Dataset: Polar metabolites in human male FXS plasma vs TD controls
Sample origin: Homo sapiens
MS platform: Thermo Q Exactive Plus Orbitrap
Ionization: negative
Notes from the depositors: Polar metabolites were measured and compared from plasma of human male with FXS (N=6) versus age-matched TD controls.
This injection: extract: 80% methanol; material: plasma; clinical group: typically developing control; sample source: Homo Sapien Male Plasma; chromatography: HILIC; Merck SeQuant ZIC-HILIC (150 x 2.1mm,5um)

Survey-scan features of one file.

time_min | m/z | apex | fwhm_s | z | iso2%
4.52 | 353.034 | 7.2e4 | 12 | 1 | -
4.54 | 134.972 | 6.9e4 | 9 | - | -
4.57 | 218.996 | 2.4e5 | 14 | - | -
4.60 | 345.043 | 6.9e4 | 24 | - | -
4.62 | 166.017 | 7.7e5 | 20 | - | -
4.62 | 171.077 | 4.8e5 | 23 | - | -
4.62 | 171.040 | 4.3e5 | 20 | - | -
4.62 | 127.050 | 3.8e5 | 30 | - | -
4.62 | 203.067 | 2.3e5 | 21 | - | -
4.62 | 113.047 | 1.2e5 | 13 | - | -
4.62 | 225.063 | 8.8e4 | 17 | - | -
4.62 | 155.107 | 6.6e4 | 6 | - | -
4.64 | 137.986 | 7.2e4 | 23 | - | -
4.66 | 123.901 | 4.1e5 | 6 | - | -
4.66 | 135.970 | 3.9e5 | 278 | - | -
4.66 | 239.092 | 3.5e5 | 3 | - | -
4.66 | 188.986 | 3.2e5 | 4 | - | -
4.66 | 136.990 | 2.8e5 | 6 | - | -
4.66 | 367.159 | 2.0e5 | 4 | - | -
4.66 | 148.014 | 1.9e5 | 251 | - | -
4.69 | 163.039 | 1.3e5 | 20 | - | -
4.69 | 355.016 | 1.1e5 | 16 | 1 | -
4.69 | 283.119 | 8.6e4 | 25 | - | -
4.69 | 149.994 | 8.4e4 | 36 | - | -
4.69 | 215.056 | 6.9e4 | 11 | - | -
4.69 | 107.049 | 6.7e4 | 19 | - | -
4.71 | 130.050 | 3.3e5 | 33 | - | -
4.71 | 169.061 | 2.4e5 | 19 | - | -
4.71 | 130.013 | 1.6e5 | 16 | - | -
4.73 | 148.051 | 6.9e5 | 4 | - | -
4.73 | 103.002 | 1.1e5 | 6 | - | -
4.76 | 144.066 | 1.8e5 | 27 | - | -
4.76 | 141.066 | 1.1e5 | 43 | - | -
4.76 | 126.030 | 8.3e4 | 20 | - | -
4.76 | 84.027 | 8.1e4 | 11 | - | -
4.76 | 180.066 | 7.0e4 | 11 | - | -
4.78 | 196.028 | 2.0e5 | 14 | - | -
4.78 | 149.054 | 1.2e5 | 14 | - | -
4.78 | 180.077 | 1.2e5 | 21 | - | -
4.78 | 201.089 | 1.1e5 | 23 | - | -
